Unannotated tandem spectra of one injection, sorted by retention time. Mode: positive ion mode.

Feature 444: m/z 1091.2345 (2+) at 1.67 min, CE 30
M/Z I(rel)
150.0911 89
164.1070 84
196.1239 72
208.4236 65
357.4508 74
375.7318 68
398.2438 68
496.5447 94
520.2451 69
534.3077 79
600.3563 84
608.1788 72
620.2061 83
641.1971 70
688.1375 77
714.9113 84
761.9747 67
814.7258 73
878.0090 100
932.7230 81
977.3792 80
2047.3765 82

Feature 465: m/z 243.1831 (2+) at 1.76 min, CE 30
M/Z I(rel)
57.0707 2
62.0609 20
81.0705 5
85.0654 2
102.0918 100
103.0951 3
123.1171 33
128.1071 4
184.1697 2
193.1386 13
202.1074 2
243.1829 52
302.1961 50
303.1996 4
345.2383 3
424.3057 8

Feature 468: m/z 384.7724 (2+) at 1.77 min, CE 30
M/Z I(rel)
62.0609 8
81.0706 6
84.0814 3
88.1127 3
102.0918 100
102.1282 11
123.0419 3
123.1171 22
128.1071 4
184.1697 8
193.1387 7
202.1074 10
234.1777 13
284.1858 8
284.6834 4
302.1965 4
334.7277 24
335.2290 3
384.7721 38
485.2866 4
585.3749 23
586.3777 3

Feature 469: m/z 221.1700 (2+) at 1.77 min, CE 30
M/Z I(rel)
57.0707 12
58.0660 42
62.0609 29
81.0706 11
85.0654 5
90.9773 6
102.0918 94
123.1171 58
137.0598 6
140.1434 12
161.0962 7
165.0547 27
171.1254 32
175.1118 5
179.1067 10
193.1225 9
221.1699 100
258.1701 82
259.1736 6
301.2123 5
302.1963 22
380.2795 16

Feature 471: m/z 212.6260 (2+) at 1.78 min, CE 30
M/Z I(rel)
58.0660 22
72.0815 100
84.0814 22
86.0971 33
88.0763 15
100.0762 35
100.1126 20
109.0652 20
112.0761 66
114.0917 26
118.0866 21
140.1071 20
142.0864 29
160.0969 18
190.0863 19
196.2061 21
212.6258 21
234.1124 19
247.1444 16
265.1548 76
293.1495 35
307.1651 17

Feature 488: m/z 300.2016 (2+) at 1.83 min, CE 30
M/Z I(rel)
58.0660 6
62.0609 5
81.0705 5
89.0603 100
100.0762 10
102.0918 26
123.1171 18
133.0860 74
136.0619 5
143.0941 9
159.0653 5
177.1122 22
193.1386 40
200.1478 5
202.1074 9
216.1231 20
239.1490 5
250.1544 9
283.1751 31
300.1984 8
302.1961 9
416.2278 4

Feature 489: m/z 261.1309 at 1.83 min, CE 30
M/Z I(rel)
261.0877 1
261.1023 5
261.1307 100
261.1538 1
261.1595 1

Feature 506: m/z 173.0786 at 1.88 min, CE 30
M/Z I(rel)
70.0659 1
128.1436 1
173.0786 100

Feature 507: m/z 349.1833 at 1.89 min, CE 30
M/Z I(rel)
331.1533 1
349.1832 100

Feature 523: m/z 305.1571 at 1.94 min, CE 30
M/Z I(rel)
60.0816 1
88.1126 1
102.1282 3
203.0531 1
204.1595 2
287.1273 3
305.1570 100

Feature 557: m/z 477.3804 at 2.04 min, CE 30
M/Z I(rel)
60.0816 3
102.1282 100
376.2595 6

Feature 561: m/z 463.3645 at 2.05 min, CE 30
M/Z I(rel)
88.1127 100
102.1282 3
376.2595 5

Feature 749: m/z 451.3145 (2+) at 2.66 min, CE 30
M/Z I(rel)
69.0680 3
74.0972 5
80.0552 5
87.0447 20
88.1127 7
89.0603 100
93.0705 4
102.0680 5
102.1282 9
121.0651 39
124.0808 3
131.0704 7
133.0861 67
147.0806 8
149.0963 4
155.0992 4
165.0911 22
175.0965 5
177.1122 20
209.1173 7
233.1900 10
277.2163 11

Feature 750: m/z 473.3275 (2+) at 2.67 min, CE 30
M/Z I(rel)
73.0655 6
74.0971 6
80.0551 6
87.0447 23
88.1127 9
89.0603 100
97.2546 5
97.2579 7
102.0681 6
102.1282 33
103.1315 8
121.0651 43
124.0809 5
131.0705 11
133.0861 83
147.0802 10
165.0913 26
175.0968 5
177.1124 22
209.1173 8
233.1902 14
277.2162 15

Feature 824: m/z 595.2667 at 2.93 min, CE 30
M/Z I(rel)
69.0250 50
83.0859 69
102.1282 100
151.1544 64
180.9510 62
282.1862 66
305.3326 59
401.9308 59
420.1448 63
448.1601 54
476.4427 61
543.5892 71

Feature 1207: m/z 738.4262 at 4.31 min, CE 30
M/Z I(rel)
85.1018 12
102.1282 100

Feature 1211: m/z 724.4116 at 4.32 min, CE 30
M/Z I(rel)
71.0863 4
88.1127 100
102.1282 3

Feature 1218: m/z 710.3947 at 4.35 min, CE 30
M/Z I(rel)
57.0708 4
74.0972 100

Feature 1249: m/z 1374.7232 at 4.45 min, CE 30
M/Z I(rel)
97.2565 5
102.1282 100

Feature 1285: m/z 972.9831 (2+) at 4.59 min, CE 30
M/Z I(rel)
155.0699 2
393.0864 4
525.1807 21
526.1836 4
581.2433 100
582.2465 24
583.2504 2
637.3057 76
638.3091 22
639.3123 2

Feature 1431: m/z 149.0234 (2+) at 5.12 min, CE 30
M/Z I(rel)
59.0499 2
65.0393 1
69.9333 1
73.0656 3
87.0447 1
93.0339 1
93.0704 1
97.2555 1
105.0339 1
107.0859 2
121.0287 9
121.1015 1
149.0234 100
167.0341 1

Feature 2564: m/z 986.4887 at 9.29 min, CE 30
M/Z I(rel)
85.1018 13
102.1283 100
119.0856 2

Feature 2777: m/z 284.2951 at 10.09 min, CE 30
M/Z I(rel)
102.1283 1
284.2948 100

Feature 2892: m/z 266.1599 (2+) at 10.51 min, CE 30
M/Z I(rel)
55.0551 7
57.0344 26
59.0500 49
60.0816 9
69.9970 12
71.0500 25
74.0972 20
87.0447 14
88.1126 4
97.0654 24
97.2561 8
99.0446 22
101.0602 100
102.1282 25
113.0602 18
115.0757 22
121.1015 20
123.0807 56
131.0705 20
221.2012 5
248.1285 5
249.2328 14

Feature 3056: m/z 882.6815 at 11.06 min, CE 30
M/Z I(rel)
85.1018 12
97.2566 5
102.1282 100

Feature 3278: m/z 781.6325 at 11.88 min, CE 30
M/Z I(rel)
102.1283 3
381.2977 100

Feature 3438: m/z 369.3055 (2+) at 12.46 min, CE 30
M/Z I(rel)
59.0612 4
76.0764 19
81.0706 19
84.0814 4
88.1127 4
95.0861 8
102.0918 11
102.1282 14
116.1073 100
121.1013 4
123.1172 79
209.0784 21
241.1853 4
283.2632 46
316.2119 67
327.0775 4
340.3211 79
341.3239 8
369.3038 28
438.3205 8
455.3489 15
540.4254 12

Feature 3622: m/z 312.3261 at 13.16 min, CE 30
M/Z I(rel)
312.2880 1
312.3260 100
312.3561 1
312.3634 1

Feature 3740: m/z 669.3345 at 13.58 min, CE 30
M/Z I(rel)
85.1018 15
102.1282 100

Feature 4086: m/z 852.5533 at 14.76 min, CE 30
M/Z I(rel)
60.0816 2
86.0971 8
125.0001 3
184.0735 100

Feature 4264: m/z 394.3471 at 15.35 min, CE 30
M/Z I(rel)
60.0816 1
74.0971 1
88.1127 2
102.1282 1
323.2568 1
394.3469 100

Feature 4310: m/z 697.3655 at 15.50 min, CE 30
M/Z I(rel)
85.1018 17
102.1282 100

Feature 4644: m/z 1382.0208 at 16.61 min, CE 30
M/Z I(rel)
125.0001 2
184.0735 100

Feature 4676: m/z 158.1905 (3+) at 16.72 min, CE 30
M/Z I(rel)
57.0708 3
71.0863 1
72.0815 1
74.0972 16
85.1018 10
86.0971 1
88.1126 1
95.0862 1
97.2577 1
100.1127 1
102.0919 1
102.1282 4
158.1905 100

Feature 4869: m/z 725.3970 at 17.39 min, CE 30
M/Z I(rel)
85.1018 17
102.1282 100

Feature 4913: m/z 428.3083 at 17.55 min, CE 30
M/Z I(rel)
102.1282 2
428.3081 100

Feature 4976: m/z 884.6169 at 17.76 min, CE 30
M/Z I(rel)
86.0971 9
125.0001 3
184.0734 100

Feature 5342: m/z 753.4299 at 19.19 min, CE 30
M/Z I(rel)
57.0708 4
71.0863 3
85.1019 20
102.1283 100

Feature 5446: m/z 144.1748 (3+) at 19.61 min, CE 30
M/Z I(rel)
53.0031 1
57.0707 3
60.0453 1
60.0816 22
71.0499 1
72.0815 1
81.0706 1
85.1018 16
86.0971 3
97.2563 1
98.0606 1
102.0918 1
102.1282 1
144.1748 100

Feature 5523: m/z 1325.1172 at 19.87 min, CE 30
M/Z I(rel)
125.0001 3
184.0735 100
185.0769 7

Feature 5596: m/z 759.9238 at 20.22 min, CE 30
M/Z I(rel)
86.0971 5
184.0735 100

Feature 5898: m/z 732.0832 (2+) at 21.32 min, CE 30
M/Z I(rel)
109.1016 8
111.1172 7
121.1015 3
123.1171 5
125.0001 2
135.1169 4
137.1326 3
146.9818 6
184.0734 100
185.0768 5
239.2369 4
253.2529 3
265.2527 5
279.2684 4
308.2941 2
339.2888 3
537.5242 4
590.5591 6
591.5347 93
683.4984 8
684.5019 3
742.5725 3

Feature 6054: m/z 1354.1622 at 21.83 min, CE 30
M/Z I(rel)
97.2574 4
125.0000 3
184.0735 100

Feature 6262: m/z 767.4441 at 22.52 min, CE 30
M/Z I(rel)
59.0612 3
60.0816 100

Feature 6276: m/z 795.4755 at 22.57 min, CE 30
M/Z I(rel)
71.0863 10
88.1127 100
184.0733 2

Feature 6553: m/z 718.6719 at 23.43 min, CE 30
M/Z I(rel)
71.0863 8
88.1127 100
102.1281 3
184.0734 10

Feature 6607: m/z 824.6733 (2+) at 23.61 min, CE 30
M/Z I(rel)
125.0001 3
146.9819 5
184.0735 100
185.0770 4
612.6077 3
652.6006 29
653.6039 11
776.5927 13
777.5958 6
835.6683 3

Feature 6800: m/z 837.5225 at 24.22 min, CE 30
M/Z I(rel)
85.1018 18
102.1282 100

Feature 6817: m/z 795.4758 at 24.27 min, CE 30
M/Z I(rel)
59.0613 2
60.0816 100
184.0735 2

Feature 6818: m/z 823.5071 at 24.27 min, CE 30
M/Z I(rel)
71.0863 9
88.1127 100
184.0735 15

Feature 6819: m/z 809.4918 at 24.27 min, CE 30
M/Z I(rel)
57.0707 5
74.0972 100
184.0735 4

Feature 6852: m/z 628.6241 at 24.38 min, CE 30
M/Z I(rel)
57.0708 5
74.0972 100
264.2686 3

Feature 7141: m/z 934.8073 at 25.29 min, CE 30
M/Z I(rel)
85.1018 16
102.1282 100
184.0735 2

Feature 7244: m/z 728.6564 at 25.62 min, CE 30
M/Z I(rel)
85.1018 11
102.1282 100

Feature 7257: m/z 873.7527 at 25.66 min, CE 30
M/Z I(rel)
86.0971 5
184.0735 100

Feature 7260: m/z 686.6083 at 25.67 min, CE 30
M/Z I(rel)
59.0613 6
60.0816 100
102.1282 3

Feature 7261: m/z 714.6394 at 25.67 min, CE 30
M/Z I(rel)
71.0863 4
88.1127 100

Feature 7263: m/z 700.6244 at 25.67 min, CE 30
M/Z I(rel)
57.0708 6
74.0972 100
102.1283 3

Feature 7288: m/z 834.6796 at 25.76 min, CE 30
M/Z I(rel)
102.1282 2
184.0732 1
654.6162 1
672.6279 1
834.6799 100

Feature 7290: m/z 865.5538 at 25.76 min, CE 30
M/Z I(rel)
85.1018 17
102.1282 100

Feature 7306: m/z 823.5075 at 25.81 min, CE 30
M/Z I(rel)
59.0612 4
60.0816 100

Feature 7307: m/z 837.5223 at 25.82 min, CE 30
M/Z I(rel)
74.0972 100

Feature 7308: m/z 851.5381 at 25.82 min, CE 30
M/Z I(rel)
71.0863 11
88.1127 100
184.0736 2

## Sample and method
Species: Homo sapiens
Acquired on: Thermo Q Exactive Orbitrap
Material: pancreatic cancer cells
Extract: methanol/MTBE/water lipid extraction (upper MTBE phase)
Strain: MiaPaCa-2
Run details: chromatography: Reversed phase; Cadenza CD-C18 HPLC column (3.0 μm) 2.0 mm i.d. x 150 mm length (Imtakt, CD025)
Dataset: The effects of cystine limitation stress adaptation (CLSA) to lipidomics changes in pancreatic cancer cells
